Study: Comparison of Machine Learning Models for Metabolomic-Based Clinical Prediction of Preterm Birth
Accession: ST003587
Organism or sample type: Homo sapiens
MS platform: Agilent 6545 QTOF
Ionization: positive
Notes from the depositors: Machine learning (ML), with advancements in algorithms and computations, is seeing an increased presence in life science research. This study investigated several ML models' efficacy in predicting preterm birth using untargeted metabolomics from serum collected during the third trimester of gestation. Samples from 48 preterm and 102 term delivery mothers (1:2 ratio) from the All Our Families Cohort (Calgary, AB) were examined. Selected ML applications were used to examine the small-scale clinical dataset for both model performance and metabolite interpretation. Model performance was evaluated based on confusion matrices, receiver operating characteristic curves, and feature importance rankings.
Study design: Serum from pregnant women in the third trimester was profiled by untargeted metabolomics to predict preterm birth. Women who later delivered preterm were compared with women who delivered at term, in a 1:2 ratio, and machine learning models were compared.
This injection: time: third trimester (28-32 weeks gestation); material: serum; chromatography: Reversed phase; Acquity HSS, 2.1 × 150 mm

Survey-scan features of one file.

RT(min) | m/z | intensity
3.72 | 265.154 | 1.1e3
3.72 | 161.065 | 6.8e2
3.73 | 195.063 | 1.8e3
3.73 | 167.078 | 1.2e3
3.73 | 244.091 | 6.8e2
3.73 | 209.137 | 1.9e3
3.73 | 216.606 | 1.5e3
3.73 | 112.076 | 9.4e2
3.73 | 131.551 | 8.8e2
3.73 | 309.098 | 8.2e2
3.74 | 300.147 | 2.8e3
3.74 | 102.032 | 2.5e3
3.74 | 130.030 | 2.3e3
3.74 | 242.033 | 1.6e3
3.74 | 151.059 | 1.4e3
3.74 | 122.546 | 8.7e2
3.74 | 105.070 | 8.0e2
3.74 | 382.115 | 7.4e2
3.74 | 276.130 | 7.4e2
3.74 | 241.015 | 7.4e2
3.74 | 317.090 | 7.3e2
3.74 | 266.069 | 6.9e2
3.74 | 99.080 | 1.8e3
3.74 | 142.555 | 1.7e3
3.74 | 136.046 | 1.4e3
3.74 | 187.096 | 1.3e3
3.74 | 365.126 | 1.3e3
3.74 | 281.173 | 1.1e3
3.74 | 383.136 | 1.0e3
3.74 | 262.115 | 9.9e2
3.74 | 107.967 | 9.3e2
3.74 | 188.564 | 8.5e2
3.74 | 109.517 | 8.4e2
3.74 | 343.148 | 7.5e2
3.74 | 90.022 | 7.1e2
3.74 | 91.054 | 6.9e2
3.75 | 81.017 | 4.8e3
3.75 | 110.536 | 2.5e3
3.75 | 249.070 | 1.9e3
3.75 | 169.086 | 1.8e3
3.75 | 205.105 | 9.8e2
3.75 | 127.041 | 7.8e2
3.75 | 240.120 | 2.2e3
3.75 | 653.360 | 1.4e3
3.75 | 200.089 | 1.3e3
3.75 | 192.072 | 1.2e3
3.75 | 243.054 | 8.3e2
3.76 | 193.094 | 3.2e3
3.76 | 207.062 | 3.2e3
3.76 | 114.055 | 1.3e3
3.76 | 284.184 | 7.0e2
3.77 | 206.117 | 1.1e3
3.78 | 129.102 | 1.5e3
3.78 | 330.177 | 1.5e3
3.78 | 167.106 | 8.5e2
3.78 | 269.137 | 7.3e2
3.79 | 180.099 | 4.7e3
3.79 | 233.126 | 3.3e3
3.79 | 213.073 | 2.1e3
3.79 | 319.134 | 1.8e3
3.79 | 140.107 | 1.2e3
3.79 | 155.106 | 3.7e3
3.79 | 359.166 | 2.4e3
3.79 | 283.164 | 1.2e3
3.80 | 239.088 | 3.1e3
3.80 | 343.030 | 1.4e3
3.80 | 257.044 | 7.2e2
3.80 | 177.051 | 1.0e3
3.80 | 229.067 | 9.4e2
3.80 | 212.052 | 7.6e2
3.81 | 617.313 | 1.3e3
3.81 | 238.067 | 1.0e3
3.81 | 133.538 | 8.8e2
3.81 | 144.102 | 3.5e3
3.81 | 125.107 | 2.8e3
3.82 | 165.091 | 2.2e3
3.83 | 430.230 | 4.7e3
3.83 | 178.083 | 3.7e3
3.83 | 167.068 | 9.9e2
3.83 | 271.114 | 2.3e3
3.83 | 156.102 | 8.4e2
3.83 | 112.533 | 7.9e2
3.84 | 295.131 | 1.1e3
3.84 | 546.295 | 9.8e2
3.84 | 243.083 | 3.2e3
3.84 | 248.127 | 1.7e3
3.84 | 139.075 | 1.5e3
3.84 | 160.169 | 1.1e3
3.84 | 250.143 | 7.5e2
3.85 | 111.080 | 1.6e3
3.85 | 323.195 | 8.7e2
3.85 | 256.117 | 8.4e2
3.85 | 290.159 | 5.6e3
3.85 | 269.127 | 2.4e3
3.85 | 239.138 | 1.1e3
3.85 | 152.107 | 7.1e2
3.86 | 294.132 | 5.7e3
3.86 | 188.070 | 1.6e3
3.86 | 142.976 | 8.7e2
3.86 | 174.149 | 7.0e2
